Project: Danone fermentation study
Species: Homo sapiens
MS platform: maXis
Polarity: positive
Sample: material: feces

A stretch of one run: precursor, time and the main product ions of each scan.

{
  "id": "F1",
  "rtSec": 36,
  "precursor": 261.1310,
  "peaks": [[96.045,67],[105.028,62],[132.033,64],[158.070,57],[163.071,55],[169.015,62],[171.057,64],[199.068,60],[203.072,85],[207.013,67],[233.076,69],[234.022,60],[253.108,76],[261.130,999]]
}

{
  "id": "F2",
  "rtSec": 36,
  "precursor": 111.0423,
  "peaks": [[87.001,107],[88.024,63],[96.010,253],[105.007,68],[106.012,86],[107.013,55],[111.041,999]]
}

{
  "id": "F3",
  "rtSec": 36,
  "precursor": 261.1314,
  "peaks": [[105.036,85],[111.045,60],[160.067,61],[185.066,50],[207.059,47],[211.080,50],[216.103,55],[219.054,140],[224.165,48],[225.124,50],[237.058,100],[242.086,60],[243.134,50],[261.129,999]]
}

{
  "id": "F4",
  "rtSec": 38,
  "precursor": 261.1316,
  "peaks": [[115.007,43],[149.994,47],[169.043,48],[169.089,43],[182.974,55],[194.010,42],[197.126,44],[213.122,42],[216.048,45],[219.046,82],[233.073,39],[235.022,43],[237.066,102],[261.128,999]]
}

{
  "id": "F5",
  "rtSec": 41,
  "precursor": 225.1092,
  "peaks": [[126.053,283],[132.042,82],[152.065,89],[159.968,99],[161.042,99],[163.151,102],[169.049,92],[182.086,92],[182.987,82],[202.909,95],[205.042,85],[207.115,89],[209.081,102],[225.108,999]]
}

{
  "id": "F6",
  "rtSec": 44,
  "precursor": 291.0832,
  "peaks": [[111.044,86],[131.081,80],[139.040,191],[157.081,999],[158.088,197],[159.086,91],[165.001,80],[174.117,117],[215.057,94],[235.122,103],[249.107,88],[266.122,94],[271.028,86],[289.136,83]]
}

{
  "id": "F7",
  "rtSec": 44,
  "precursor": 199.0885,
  "peaks": [[95.047,999],[108.040,479],[114.047,580],[116.980,440],[123.116,659],[140.951,679],[145.055,899],[158.961,400],[164.032,939],[170.083,459],[176.971,540],[181.086,739],[183.064,440],[193.039,420]]
}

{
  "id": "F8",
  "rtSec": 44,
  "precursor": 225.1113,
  "peaks": [[97.109,82],[124.081,127],[126.055,304],[127.040,141],[127.056,77],[144.067,88],[146.062,94],[148.992,82],[169.163,94],[178.995,106],[185.145,91],[193.112,88],[207.114,168],[225.108,999]]
}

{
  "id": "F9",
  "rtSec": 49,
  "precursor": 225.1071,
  "peaks": [[96.937,92],[101.059,107],[105.029,86],[126.055,77],[126.982,65],[136.935,68],[157.062,125],[167.088,77],[182.981,80],[185.011,74],[205.031,95],[208.116,113],[219.033,74],[225.109,999]]
}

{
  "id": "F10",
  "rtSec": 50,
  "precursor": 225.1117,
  "peaks": [[95.051,86],[105.034,56],[107.051,103],[116.054,69],[126.053,203],[141.957,54],[147.084,64],[153.051,64],[159.964,59],[160.108,54],[195.046,66],[195.098,78],[208.108,93],[225.109,999]]
}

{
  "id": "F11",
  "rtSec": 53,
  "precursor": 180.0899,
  "peaks": [[118.044,94],[123.051,134],[125.095,94],[126.053,97],[127.051,107],[127.098,114],[135.080,101],[143.108,114],[151.069,104],[160.069,107],[171.085,999],[173.048,97],[177.075,107],[180.093,432]]
}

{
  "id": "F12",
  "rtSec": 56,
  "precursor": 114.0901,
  "peaks": [[79.051,18],[80.054,17],[85.064,31],[90.923,14],[90.948,76],[95.050,15],[96.079,20],[101.011,18],[114.091,999]]
}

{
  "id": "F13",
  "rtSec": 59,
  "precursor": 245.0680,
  "peaks": [[92.895,73],[95.051,88],[100.030,78],[132.083,98],[133.029,85],[155.040,134],[159.029,81],[180.094,130],[181.053,120],[189.125,93],[199.063,347],[208.070,85],[217.074,999],[245.067,523]]
}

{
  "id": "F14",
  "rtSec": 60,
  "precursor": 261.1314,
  "peaks": [[90.066,32],[114.093,37],[125.093,42],[143.106,173],[171.084,55],[180.026,39],[180.091,423],[182.085,31],[214.024,40],[217.073,110],[227.136,46],[238.063,34],[243.032,68],[261.129,999]]
}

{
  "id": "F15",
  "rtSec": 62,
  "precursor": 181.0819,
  "peaks": [[93.059,30],[97.966,87],[113.960,111],[118.940,54],[135.080,41],[136.075,33],[140.076,39],[141.961,45],[143.068,48],[153.095,50],[157.016,54],[165.065,33],[171.086,191],[181.082,999]]
}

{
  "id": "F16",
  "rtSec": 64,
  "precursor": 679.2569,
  "peaks": [[163.070,47],[192.012,61],[296.114,53],[337.103,586],[338.104,165],[365.134,999],[366.137,201],[367.136,61],[372.998,51],[420.030,48],[434.877,56],[465.143,47],[468.155,50],[483.473,47]]
}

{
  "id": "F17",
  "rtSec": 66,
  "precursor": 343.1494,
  "peaks": [[105.032,284],[163.075,999],[164.078,118],[181.082,47],[183.096,148],[270.085,49],[300.049,41],[303.105,50]]
}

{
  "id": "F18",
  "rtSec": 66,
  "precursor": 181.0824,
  "peaks": [[84.960,41],[97.099,48],[97.965,44],[111.080,58],[113.963,125],[115.974,46],[124.048,48],[131.978,55],[141.958,108],[158.970,56],[159.090,64],[159.968,201],[177.981,76],[181.081,999]]
}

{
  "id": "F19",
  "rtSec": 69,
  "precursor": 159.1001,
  "peaks": [[74.953,44],[81.069,48],[84.080,44],[85.026,50],[94.070,44],[97.063,388],[111.969,48],[124.979,73],[125.000,85],[128.048,46],[135.049,81],[141.091,999],[146.044,79],[148.047,70]]
}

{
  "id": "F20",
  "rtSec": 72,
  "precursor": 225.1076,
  "peaks": [[97.969,69],[107.083,69],[115.969,49],[136.055,53],[139.006,59],[151.033,49],[178.087,120],[182.079,124],[197.017,51],[198.132,65],[202.015,53],[202.110,79],[217.047,73],[225.108,999]]
}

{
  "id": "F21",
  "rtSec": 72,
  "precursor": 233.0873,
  "peaks": [[93.978,812],[105.033,458],[106.037,500],[129.049,416],[143.044,500],[150.054,520],[153.002,624],[169.031,479],[173.042,416],[178.999,500],[200.106,853],[209.066,999],[209.114,437],[211.084,520]]
}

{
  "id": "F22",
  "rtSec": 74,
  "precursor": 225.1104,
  "peaks": [[105.030,97],[135.079,50],[143.111,57],[156.015,80],[165.065,52],[175.041,54],[181.102,50],[182.076,52],[183.057,80],[202.980,59],[203.027,73],[206.117,116],[207.141,146],[225.108,999]]
}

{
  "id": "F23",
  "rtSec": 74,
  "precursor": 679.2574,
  "peaks": [[95.083,59],[96.062,62],[337.106,967],[338.099,157],[343.923,61],[356.976,57],[365.084,83],[365.134,999],[366.138,610],[456.423,72],[515.737,57],[535.417,61],[555.152,61],[603.549,61]]
}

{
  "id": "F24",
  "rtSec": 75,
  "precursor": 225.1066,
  "peaks": [[95.082,71],[102.969,83],[105.032,196],[111.036,77],[111.121,95],[119.085,74],[120.043,116],[126.050,140],[159.967,107],[166.126,92],[181.039,128],[192.038,110],[219.056,83],[225.110,999]]
}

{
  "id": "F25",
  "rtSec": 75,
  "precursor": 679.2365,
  "peaks": [[337.103,492],[338.100,44],[351.782,49],[365.134,999],[366.095,64],[366.137,282],[552.569,42]]
}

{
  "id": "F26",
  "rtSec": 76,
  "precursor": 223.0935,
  "peaks": [[111.037,78],[138.044,75],[174.990,105],[179.001,78],[190.118,75],[190.966,65],[191.110,75],[198.966,85],[204.083,112],[205.966,58],[215.058,85],[219.988,122],[223.093,999]]
}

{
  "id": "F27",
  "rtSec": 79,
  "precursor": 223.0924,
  "peaks": [[119.007,64],[143.102,72],[144.140,64],[155.118,61],[159.967,57],[161.073,61],[178.995,96],[188.089,64],[195.063,66],[195.094,79],[201.063,57],[207.135,57],[215.024,72],[223.093,999]]
}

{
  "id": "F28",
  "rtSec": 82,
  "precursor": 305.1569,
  "peaks": [[172.120,72],[183.079,115],[193.042,86],[197.008,89],[213.018,94],[227.035,74],[228.095,115],[243.158,89],[244.098,86],[253.983,89],[283.027,83],[287.190,77],[303.031,74],[305.155,999]]
}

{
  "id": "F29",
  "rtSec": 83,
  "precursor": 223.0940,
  "peaks": [[106.040,119],[129.994,51],[138.044,101],[159.962,63],[161.085,43],[169.026,63],[177.052,56],[189.135,66],[200.018,89],[201.011,51],[201.048,76],[205.086,53],[221.065,58],[223.090,999]]
}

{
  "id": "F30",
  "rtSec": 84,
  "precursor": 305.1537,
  "peaks": [[77.038,85],[108.047,90],[118.063,70],[136.932,54],[149.057,72],[163.106,61],[183.101,77],[189.053,54],[225.104,65],[247.060,88],[268.089,119],[280.019,54],[288.125,61],[305.157,999]]
}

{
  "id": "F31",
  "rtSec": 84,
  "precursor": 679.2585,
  "peaks": [[337.064,65],[337.102,510],[338.108,89],[365.137,999],[366.138,170],[367.136,75],[510.056,44]]
}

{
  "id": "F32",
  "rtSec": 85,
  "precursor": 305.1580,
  "peaks": [[101.056,65],[105.030,94],[141.059,59],[144.109,82],[146.979,112],[161.078,74],[199.061,65],[204.026,56],[209.009,56],[228.883,56],[231.148,100],[249.047,85],[252.917,68],[305.161,999]]
}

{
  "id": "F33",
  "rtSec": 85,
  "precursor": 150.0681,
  "peaks": [[77.036,112],[89.058,59],[105.031,999],[106.035,90],[107.038,73],[123.083,50],[126.992,64],[128.014,70],[132.002,73],[135.050,76],[139.981,64],[142.156,64]]
}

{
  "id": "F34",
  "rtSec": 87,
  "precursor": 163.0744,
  "peaks": [[92.056,56],[93.963,73],[105.033,591],[107.062,45],[117.976,54],[130.044,45],[139.047,97],[139.983,95],[147.078,58],[151.062,60],[152.969,45],[153.001,63],[153.017,63],[163.075,999]]
}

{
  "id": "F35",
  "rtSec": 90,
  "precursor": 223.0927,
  "peaks": [[105.033,71],[129.992,34],[133.099,21],[136.881,22],[137.063,26],[165.014,21],[166.128,21],[172.956,22],[178.120,21],[188.112,21],[198.133,27],[200.124,22],[201.980,24],[223.094,999]]
}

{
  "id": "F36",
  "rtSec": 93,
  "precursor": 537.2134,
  "peaks": [[225.109,102],[337.104,999],[338.110,307]]
}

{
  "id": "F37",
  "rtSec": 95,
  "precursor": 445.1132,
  "peaks": [[140.120,93],[181.067,87],[215.024,96],[242.147,105],[243.049,80],[265.140,158],[281.004,87],[285.181,84],[325.034,90],[337.139,87],[339.117,99],[346.148,87],[393.465,96],[445.112,999]]
}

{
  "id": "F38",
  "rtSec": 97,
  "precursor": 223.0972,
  "peaks": [[109.024,605],[115.036,657],[122.062,657],[165.073,447],[171.011,578],[179.118,500],[189.042,999],[195.118,447],[198.078,657],[198.965,894],[200.980,500],[205.084,762],[207.102,447],[213.983,526]]
}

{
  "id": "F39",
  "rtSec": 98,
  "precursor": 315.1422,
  "peaks": [[105.033,104],[149.059,999],[150.063,103]]
}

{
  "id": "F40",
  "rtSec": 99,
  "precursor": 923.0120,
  "peaks": [[229.923,98],[247.933,131],[250.909,84],[319.930,85],[321.925,109],[341.935,74],[454.937,70],[565.964,210],[566.942,73],[657.977,104],[677.975,322],[678.969,88],[789.989,537],[923.007,999]]
}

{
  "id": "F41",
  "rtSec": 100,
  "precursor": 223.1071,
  "peaks": [[106.063,578],[124.022,710],[133.103,789],[144.108,710],[146.067,999],[149.027,762],[173.046,973],[179.143,657],[181.050,710],[189.088,762],[209.968,921],[215.021,684],[217.026,684],[219.045,684]]
}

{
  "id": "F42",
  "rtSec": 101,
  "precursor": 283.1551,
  "peaks": [[130.112,676],[133.084,999],[151.088,584],[169.048,430],[179.076,507],[193.116,384],[194.046,384],[207.108,446],[229.999,384],[238.053,492],[241.014,384],[257.061,415],[265.137,599],[267.045,476]]
}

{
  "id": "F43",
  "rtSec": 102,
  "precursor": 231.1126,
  "peaks": [[130.066,81],[131.064,74],[139.036,63],[146.060,98],[154.064,52],[158.096,999],[159.098,196],[168.079,116],[187.125,54],[188.069,157],[214.086,432],[215.095,103],[221.002,52],[231.113,982]]
}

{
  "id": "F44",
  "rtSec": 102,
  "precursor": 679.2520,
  "peaks": [[337.102,447],[338.100,102],[365.135,999],[366.134,171]]
}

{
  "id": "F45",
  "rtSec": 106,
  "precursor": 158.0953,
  "peaks": [[97.003,59],[107.025,67],[107.054,113],[113.962,64],[126.002,69],[130.063,72],[140.076,81],[143.069,94],[144.074,141],[146.053,67],[153.002,64],[158.096,999]]
}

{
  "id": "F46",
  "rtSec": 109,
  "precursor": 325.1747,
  "peaks": [[128.988,51],[184.090,58],[187.082,56],[195.133,51],[197.045,59],[207.115,400],[208.120,80],[218.999,108],[249.157,58],[251.787,52],[303.052,51],[309.890,61],[323.125,66],[325.177,999]]
}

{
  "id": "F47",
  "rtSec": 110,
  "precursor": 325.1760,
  "peaks": [[125.071,39],[148.109,43],[152.101,46],[153.135,42],[173.001,54],[176.072,53],[189.102,69],[197.052,40],[207.113,334],[225.127,40],[246.117,44],[280.166,53],[283.180,43],[325.177,999]]
}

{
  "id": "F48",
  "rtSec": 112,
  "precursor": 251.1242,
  "peaks": [[127.121,84],[134.037,52],[173.092,56],[174.975,56],[188.149,70],[193.117,75],[199.044,52],[206.102,63],[229.041,59],[229.066,66],[230.138,52],[235.092,52],[239.054,56],[251.126,999]]
}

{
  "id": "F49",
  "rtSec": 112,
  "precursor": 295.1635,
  "peaks": [[103.074,58],[116.965,54],[136.069,71],[154.940,63],[155.042,63],[157.023,56],[160.988,56],[180.066,54],[195.115,373],[200.118,58],[223.062,75],[249.059,83],[286.133,85],[295.166,999]]
}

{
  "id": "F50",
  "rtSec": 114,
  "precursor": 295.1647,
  "peaks": [[83.086,80],[105.033,135],[116.961,62],[130.085,69],[137.111,89],[195.118,156],[198.067,76],[199.101,66],[217.077,66],[233.045,71],[235.087,73],[273.331,60],[278.113,62],[295.161,999]]
}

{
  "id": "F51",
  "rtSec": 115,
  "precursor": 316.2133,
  "peaks": [[102.092,105],[149.059,999],[150.063,95],[316.210,155]]
}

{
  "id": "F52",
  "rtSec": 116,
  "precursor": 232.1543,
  "peaks": [[100.041,181],[118.048,999],[119.052,331],[132.099,181],[158.089,269],[159.078,287],[167.069,181],[181.044,194],[202.147,206],[203.014,293],[203.082,231],[211.062,425],[220.047,187],[232.154,549]]
}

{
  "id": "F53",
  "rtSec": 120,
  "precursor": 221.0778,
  "peaks": [[109.102,66],[111.069,94],[121.064,70],[129.100,87],[175.043,73],[180.107,82],[187.096,63],[198.024,87],[204.065,70],[204.145,101],[207.042,94],[210.067,115],[217.018,70],[221.076,999]]
}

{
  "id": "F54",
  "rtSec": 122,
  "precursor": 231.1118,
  "peaks": [[115.053,94],[143.075,141],[154.069,101],[156.081,89],[157.088,170],[158.095,999],[159.098,215],[168.081,200],[170.124,90],[188.071,235],[189.075,102],[214.087,467],[215.089,160],[231.113,850]]
}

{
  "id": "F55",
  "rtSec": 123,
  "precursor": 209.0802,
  "peaks": [[85.045,110],[116.070,103],[138.092,120],[142.981,86],[149.057,181],[153.081,110],[163.039,82],[164.060,82],[178.064,150],[179.001,86],[190.083,89],[191.106,113],[193.128,96],[209.078,999]]
}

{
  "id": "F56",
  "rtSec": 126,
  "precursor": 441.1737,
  "peaks": [[183.041,88],[185.121,66],[217.038,62],[314.168,66],[337.104,64],[340.109,72],[367.994,66],[386.098,78],[396.125,76],[399.073,70],[418.088,74],[437.086,64],[439.214,72],[441.171,999]]
}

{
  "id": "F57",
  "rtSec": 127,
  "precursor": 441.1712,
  "peaks": [[132.092,80],[141.056,75],[158.072,72],[182.047,77],[233.072,72],[234.080,90],[251.122,97],[254.081,75],[268.071,142],[277.022,80],[324.185,90],[329.076,70],[413.000,77],[441.168,999]]
}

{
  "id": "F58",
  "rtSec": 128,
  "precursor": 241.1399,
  "peaks": [[85.099,96],[95.047,175],[119.059,96],[132.090,115],[133.098,102],[135.054,96],[150.020,93],[151.119,89],[165.090,131],[187.081,102],[212.058,112],[222.129,124],[227.137,102],[241.140,999]]
}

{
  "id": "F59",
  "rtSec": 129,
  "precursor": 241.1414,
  "peaks": [[119.082,52],[124.070,60],[166.146,42],[171.216,58],[180.102,55],[184.096,49],[196.157,50],[197.080,47],[217.014,49],[217.120,100],[223.131,47],[224.131,53],[231.073,44],[241.141,999]]
}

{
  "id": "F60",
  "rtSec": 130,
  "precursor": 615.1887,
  "peaks": [[168.973,63],[196.999,65],[229.052,82],[251.124,61],[301.076,128],[316.080,61],[337.104,999],[338.108,378],[476.939,59],[480.084,59],[531.283,63],[553.178,88],[567.117,61],[613.198,76]]
}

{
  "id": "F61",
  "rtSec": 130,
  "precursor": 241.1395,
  "peaks": [[97.103,49],[99.040,35],[105.036,35],[109.098,65],[137.060,37],[164.078,37],[165.055,37],[194.111,54],[195.104,54],[217.074,44],[222.113,58],[223.130,94],[234.886,42],[241.140,999]]
}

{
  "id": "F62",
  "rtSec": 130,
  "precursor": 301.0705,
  "peaks": [[103.037,96],[128.063,108],[129.053,93],[157.060,96],[187.080,105],[226.027,187],[227.065,93],[238.927,102],[263.092,91],[264.050,96],[267.773,91],[285.136,131],[299.145,114],[301.071,999]]
}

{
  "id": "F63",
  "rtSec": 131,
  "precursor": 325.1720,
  "peaks": [[113.964,26],[125.067,41],[134.904,29],[146.070,29],[147.002,26],[155.070,26],[161.102,54],[175.077,28],[207.114,100],[208.113,34],[225.122,84],[303.784,28],[323.149,35],[325.175,999]]
}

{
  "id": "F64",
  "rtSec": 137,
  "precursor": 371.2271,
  "peaks": [[89.059,779],[133.085,999],[134.089,147],[177.114,712],[191.027,136],[221.139,234],[222.144,103],[226.108,97],[239.147,195],[282.090,122],[287.053,142],[328.202,103],[353.202,100],[369.201,292]]
}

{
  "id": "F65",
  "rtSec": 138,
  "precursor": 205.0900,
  "peaks": [[105.028,91],[109.061,84],[123.081,75],[133.099,81],[145.023,133],[145.135,107],[161.062,305],[162.102,75],[185.081,114],[188.069,94],[193.084,149],[197.002,114],[197.023,94],[205.093,999]]
}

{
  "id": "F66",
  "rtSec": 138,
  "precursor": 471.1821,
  "peaks": [[118.084,121],[123.079,87],[140.050,114],[181.049,143],[191.049,92],[209.083,112],[294.362,90],[357.107,112],[369.110,90],[405.173,99],[441.173,95],[453.257,95],[469.186,150],[471.182,999]]
}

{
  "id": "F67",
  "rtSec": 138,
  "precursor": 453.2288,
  "peaks": [[181.082,91],[204.841,60],[249.107,82],[267.147,57],[281.099,66],[281.136,80],[299.132,80],[321.100,73],[346.011,64],[409.170,89],[435.222,123],[436.217,87],[451.219,84],[453.228,999]]
}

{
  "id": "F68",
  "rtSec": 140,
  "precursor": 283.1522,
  "peaks": [[99.041,26],[127.070,22],[130.067,24],[143.094,24],[149.135,35],[193.044,24],[207.098,35],[244.934,22],[252.088,40],[265.142,134],[266.143,26],[267.162,24],[281.135,43],[283.152,999]]
}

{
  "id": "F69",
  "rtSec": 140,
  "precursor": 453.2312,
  "peaks": [[97.102,80],[133.024,71],[153.141,71],[179.038,90],[186.159,62],[289.138,95],[304.879,71],[360.055,97],[390.209,64],[432.264,67],[435.211,253],[437.265,69],[451.238,120],[453.234,999]]
}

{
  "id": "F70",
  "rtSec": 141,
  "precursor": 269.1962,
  "peaks": [[112.086,637],[142.009,108],[143.872,132],[155.123,122],[167.102,115],[171.107,112],[205.039,146],[227.085,108],[235.132,149],[242.090,115],[251.047,132],[251.140,122],[267.154,173],[269.194,999]]
}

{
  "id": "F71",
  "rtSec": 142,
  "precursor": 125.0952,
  "peaks": [[81.067,144],[84.958,207],[91.054,69],[95.086,95],[104.975,98],[107.085,409],[108.086,118],[115.964,72],[120.978,167],[125.095,999]]
}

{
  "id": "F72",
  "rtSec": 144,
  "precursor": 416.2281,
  "peaks": [[81.069,59],[89.057,534],[115.039,53],[123.117,159],[133.082,195],[145.051,63],[159.067,125],[177.111,237],[202.106,120],[216.121,477],[217.114,78],[327.209,64],[371.230,68],[416.228,999]]
}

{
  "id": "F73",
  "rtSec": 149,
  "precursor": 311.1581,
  "peaks": [[105.036,40],[109.065,51],[141.064,166],[142.068,44],[153.069,46],[222.059,40],[234.093,41],[249.064,80],[249.156,38],[266.035,44],[293.144,80],[309.134,146],[309.164,103],[311.157,999]]
}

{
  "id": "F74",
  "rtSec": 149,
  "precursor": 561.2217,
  "peaks": [[167.068,100],[209.139,105],[213.037,144],[231.055,484],[249.068,534],[259.091,123],[277.069,153],[299.052,114],[321.140,260],[337.103,999],[338.111,141],[387.136,992],[388.141,331],[559.237,173]]
}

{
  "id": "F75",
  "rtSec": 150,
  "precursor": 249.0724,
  "peaks": [[119.084,57],[135.048,51],[150.046,50],[157.088,47],[159.067,47],[161.095,75],[166.067,50],[168.137,43],[181.067,63],[191.774,47],[215.016,54],[231.113,51],[240.098,47],[249.074,999]]
}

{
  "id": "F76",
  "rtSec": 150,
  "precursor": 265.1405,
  "peaks": [[105.032,66],[106.038,25],[123.120,31],[173.068,25],[180.102,27],[187.076,32],[195.049,33],[197.012,56],[207.099,439],[208.104,50],[215.021,32],[243.119,23],[249.104,47],[265.141,999]]
}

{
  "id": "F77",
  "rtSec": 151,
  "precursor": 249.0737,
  "peaks": [[106.861,72],[151.070,90],[157.079,72],[171.054,85],[175.096,121],[179.005,80],[201.083,106],[205.094,124],[211.040,98],[215.125,88],[226.106,77],[233.111,85],[240.811,80],[249.076,999]]
}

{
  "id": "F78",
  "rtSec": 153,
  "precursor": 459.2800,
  "peaks": [[89.059,864],[90.063,52],[91.073,51],[133.085,999],[177.112,519],[219.120,52],[221.136,258],[265.162,61],[309.188,106],[327.206,82],[359.176,49],[371.226,100],[415.255,141],[459.280,796]]
}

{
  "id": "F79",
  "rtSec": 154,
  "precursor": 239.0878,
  "peaks": [[94.068,88],[105.032,122],[122.062,108],[137.096,157],[152.996,78],[160.072,91],[163.078,145],[166.083,83],[192.139,127],[204.055,83],[218.071,81],[223.049,95],[227.072,83],[239.090,999]]
}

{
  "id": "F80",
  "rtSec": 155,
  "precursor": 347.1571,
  "peaks": [[145.046,53],[152.099,49],[164.081,53],[200.138,62],[204.065,133],[210.013,49],[216.121,60],[258.086,46],[314.166,48],[318.136,57],[327.091,57],[345.148,184],[345.201,65],[347.158,999]]
}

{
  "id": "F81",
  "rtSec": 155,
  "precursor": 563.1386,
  "peaks": [[152.075,100],[181.049,96],[251.128,170],[267.157,96],[280.105,83],[281.134,89],[321.163,153],[337.105,414],[371.101,94],[412.132,94],[544.306,98],[561.199,98],[561.316,142],[563.135,999]]
}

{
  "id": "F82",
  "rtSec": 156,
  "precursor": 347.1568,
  "peaks": [[145.050,129],[153.050,134],[195.119,78],[204.062,113],[215.028,96],[216.108,73],[258.194,73],[293.183,111],[303.098,73],[312.164,82],[314.074,71],[329.167,71],[345.142,254],[347.158,999]]
}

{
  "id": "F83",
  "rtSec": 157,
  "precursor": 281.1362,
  "peaks": [[129.059,37],[139.035,40],[141.059,40],[158.119,32],[165.082,113],[176.052,32],[182.059,42],[217.112,40],[223.107,34],[251.132,67],[257.090,35],[264.160,122],[265.151,54],[281.134,999]]
}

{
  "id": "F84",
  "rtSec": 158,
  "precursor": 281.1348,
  "peaks": [[83.035,73],[112.078,71],[123.043,161],[123.081,68],[143.113,71],[147.053,84],[148.875,80],[165.089,157],[183.094,102],[191.066,70],[204.086,60],[220.038,66],[265.140,97],[281.138,999]]
}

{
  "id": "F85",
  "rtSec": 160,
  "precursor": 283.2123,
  "peaks": [[112.086,884],[113.088,77],[123.040,101],[157.107,42],[207.098,41],[225.108,52],[265.145,77],[266.141,43],[275.696,38],[283.212,999]]
}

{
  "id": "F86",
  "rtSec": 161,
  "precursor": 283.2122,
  "peaks": [[112.085,558],[113.083,113],[123.041,116],[180.072,52],[183.092,62],[192.074,56],[197.012,50],[202.107,51],[215.023,61],[225.111,62],[251.128,86],[265.139,86],[281.130,51],[283.213,999]]
}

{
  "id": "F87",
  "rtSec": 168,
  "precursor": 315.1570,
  "peaks": [[105.033,57],[149.059,999],[150.064,121],[315.157,379]]
}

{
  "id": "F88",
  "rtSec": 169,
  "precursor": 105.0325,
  "peaks": [[77.037,195],[78.038,39],[95.048,131],[97.992,17],[105.032,999]]
}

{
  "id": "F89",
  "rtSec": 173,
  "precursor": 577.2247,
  "peaks": [[149.060,41],[263.126,90],[265.135,87],[267.157,188],[276.122,65],[337.106,169],[347.153,52],[365.147,128],[366.137,78],[431.153,42],[574.191,44],[575.276,49],[575.318,57],[577.227,999]]
}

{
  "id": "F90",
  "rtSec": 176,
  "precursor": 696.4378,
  "peaks": [[87.043,55],[89.058,316],[90.059,33],[133.084,272],[177.113,133],[221.136,54],[245.074,40],[248.140,34],[549.157,103],[600.200,29],[600.703,73],[679.411,255],[680.404,56],[696.438,999]]
}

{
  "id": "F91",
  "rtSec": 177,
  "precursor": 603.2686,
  "peaks": [[209.048,42],[227.058,155],[245.070,309],[263.080,368],[415.164,999],[416.169,190],[417.171,47],[433.172,49]]
}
